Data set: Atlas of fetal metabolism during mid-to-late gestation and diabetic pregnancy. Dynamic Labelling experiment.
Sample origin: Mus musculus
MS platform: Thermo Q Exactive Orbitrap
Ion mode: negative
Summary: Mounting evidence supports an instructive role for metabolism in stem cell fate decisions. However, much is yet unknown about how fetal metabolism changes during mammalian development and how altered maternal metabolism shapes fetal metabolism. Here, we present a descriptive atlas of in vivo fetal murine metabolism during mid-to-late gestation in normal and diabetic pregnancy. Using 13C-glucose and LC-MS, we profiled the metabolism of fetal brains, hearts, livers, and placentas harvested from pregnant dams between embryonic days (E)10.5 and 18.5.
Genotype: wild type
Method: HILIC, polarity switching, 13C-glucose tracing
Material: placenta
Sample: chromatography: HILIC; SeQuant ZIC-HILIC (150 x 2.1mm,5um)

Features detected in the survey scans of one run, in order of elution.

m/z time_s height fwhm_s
485.2810 98 9.6e6 12
311.1679 98 8.0e6 12
325.1833 98 7.6e6 12
265.1472 98 6.8e6 12
339.1987 98 3.6e6 12
885.5473 98 3.0e6 12
297.1523 98 2.6e6 9
293.1787 98 1.7e6 9
309.1733 98 1.6e6 12
834.5269 98 1.4e6 12
353.1991 98 9.9e5 12
810.5275 98 8.6e5 9
857.5164 98 6.4e5 9
434.2356 98 2.9e5 9
421.2252 98 2.5e5 12
255.2322 101 6.9e7 12
227.2007 101 3.2e7 9
283.2634 101 2.8e7 12
281.2480 101 1.5e7 12
279.2323 101 1.1e7 12
327.2320 101 6.2e6 12
303.2321 101 5.7e6 12
253.2165 101 3.1e6 12
447.1330 101 2.4e6 12
697.2891 101 1.8e6 12
329.2477 101 1.3e6 12
277.2166 101 8.7e5 9
241.2165 101 7.0e5 12
269.2478 101 5.8e5 12
331.2634 101 5.5e5 9
766.5367 101 5.2e5 14
297.2426 101 4.9e5 12
305.2477 101 4.7e5 15
746.5109 101 4.7e5 12
762.5056 101 4.4e5 11
790.5362 101 4.1e5 18
722.5111 101 4.1e5 14
376.2152 101 3.6e5 12
299.2585 101 2.8e5 15
748.5249 101 2.6e5 12
738.5054 101 2.5e5 11
764.5222 101 2.5e5 12
171.1013 101 2.4e5 12
842.5530 104 3.3e6 21
308.2952 104 1.9e6 14
186.1123 104 1.6e6 14
866.5529 104 1.2e6 17
199.1692 104 1.0e6 11
868.5677 104 8.8e5 21
339.2274 104 8.3e5 11
248.0795 104 6.6e5 11
310.3105 104 5.5e5 11
269.2117 104 3.5e5 15
894.5838 104 3.2e5 24
271.2273 104 3.0e5 18
134.8932 104 2.8e5 24
213.1848 104 2.7e5 11
208.1330 104 2.5e5 14
892.5671 104 2.5e5 14
536.5034 104 2.4e5 11
239.0589 104 2.3e5 11
280.2636 107 3.9e8 11
278.2483 107 4.7e7 11
254.2481 107 2.2e7 11
282.2792 107 1.2e7 11
292.2274 107 6.4e6 11
296.2586 107 5.7e6 11
294.2429 107 2.7e6 11
205.1586 107 1.6e6 11
276.2328 107 1.4e6 11
324.2536 107 1.2e6 11
70.0659 107 8.9e5 11
170.1173 107 8.8e5 24
310.2377 107 7.5e5 14
792.5373 107 7.2e5 18
308.2592 107 5.3e5 11
308.2226 107 4.9e5 11
393.2149 107 3.7e5 11
341.2436 107 3.3e5 11
377.2197 107 3.1e5 14
323.2325 107 2.7e5 11
816.5370 107 2.6e5 21
185.1536 107 2.6e5 18
840.5370 107 2.4e5 17
233.1537 107 2.4e5 11
290.2120 107 2.4e5 8
157.1220 110 3.4e6 14
201.0215 110 3.1e6 9
818.5532 110 1.7e6 24
870.5841 110 1.5e6 27
619.2870 110 1.3e6 9
820.5684 110 1.3e6 27
226.2165 110 1.1e6 11
135.0437 110 8.9e5 15
846.5841 110 8.6e5 27
314.2692 110 7.8e5 9
312.2536 110 7.0e5 14
171.1377 110 6.3e5 14
391.1991 110 4.2e5 11
198.1852 110 4.1e5 9
417.1542 110 3.6e5 12
599.3183 110 3.4e5 12
199.0059 113 2.3e6 9
763.5586 113 2.2e6 18
480.3081 113 1.4e6 12
436.2819 113 8.9e5 12
794.5526 113 6.5e5 24
761.5431 113 6.2e5 18
500.2765 113 5.1e5 9
165.0395 113 4.8e5 12
628.3236 113 4.4e5 9
478.2926 113 4.4e5 9
524.2765 113 4.4e5 12
106.0397 113 4.2e5 18
616.4691 113 3.2e5 18
556.3238 116 1.5e7 10
584.3550 116 9.0e6 13
409.2348 116 5.7e6 10
148.9512 116 4.1e6 13
437.2662 116 2.7e6 13
604.3237 116 1.8e6 13
582.3396 116 1.8e6 13
580.3238 116 1.7e6 10
143.1064 116 1.7e6 13
435.2505 116 1.6e6 13
452.2770 116 1.1e6 13
343.1903 116 9.4e5 13
202.0532 116 8.3e5 10
494.3238 116 6.9e5 10
433.2347 116 5.7e5 13
463.2820 116 4.6e5 13
540.3288 116 4.3e5 10
277.1550 116 3.4e5 10
464.2755 116 3.1e5 10
522.3547 116 3.0e5 13
328.2483 116 2.8e5 18
537.3292 116 2.4e5 10
361.2010 119 1.3e6 13
242.1753 119 1.0e6 13
187.0058 119 9.5e5 10
345.2060 119 8.7e5 13
129.0907 119 6.9e5 13
554.3083 119 2.7e5 13
514.2826 122 6.0e5 13
313.1187 122 4.1e5 10
194.1175 122 2.3e5 13
129.0544 125 3.1e6 13
115.0750 125 1.1e6 13
112.9842 125 4.3e5 13
135.0437 129 8.5e5 19
201.1233 129 3.8e5 48
131.0699 129 3.7e5 19
172.0966 129 3.7e5 13
202.1073 129 2.6e5 13
378.2403 129 2.3e5 9
172.9900 132 1.6e7 13
148.9995 138 3.3e5 13
170.9956 142 5.0e5 152
190.0531 145 4.8e5 35
188.9851 148 1.1e6 13
134.0458 148 4.2e5 23
121.0281 154 5.3e6 23
94.9792 158 1.3e6 36
123.9007 158 5.2e5 16
116.9331 158 3.1e5 16
130.9298 158 3.0e5 16
117.0543 158 2.6e5 29
114.9349 161 7.3e5 13
125.0342 161 3.0e5 26
194.0117 171 9.5e5 23
172.9566 177 3.0e5 139
137.0343 180 4.4e5 20
133.9903 187 2.3e5 16
204.0655 194 5.3e5 17
217.1183 194 3.2e5 30
103.0387 197 7.9e5 20
212.0013 200 5.0e6 13
111.0186 200 8.9e5 16
94.9793 210 1.2e6 30
189.0328 210 2.5e5 20
87.0074 210 2.4e5 20
218.1024 213 2.9e6 26
110.9744 217 1.2e6 16
117.0180 220 3.5e5 16
134.0459 220 2.7e5 33
189.0029 223 7.9e5 16
353.0326 223 3.9e5 13
130.0496 223 2.3e5 26
166.0168 230 8.3e6 23
190.0709 230 3.3e5 26
82.9527 233 6.3e5 16
112.0502 233 2.3e5 16
181.0494 236 1.3e6 16
89.0230 236 7.0e5 10
103.0387 236 5.9e5 19
196.0273 239 1.1e6 19
164.0704 243 3.5e6 16
178.0166 243 1.2e6 16
111.0186 243 5.3e5 19
160.0601 246 5.0e5 19
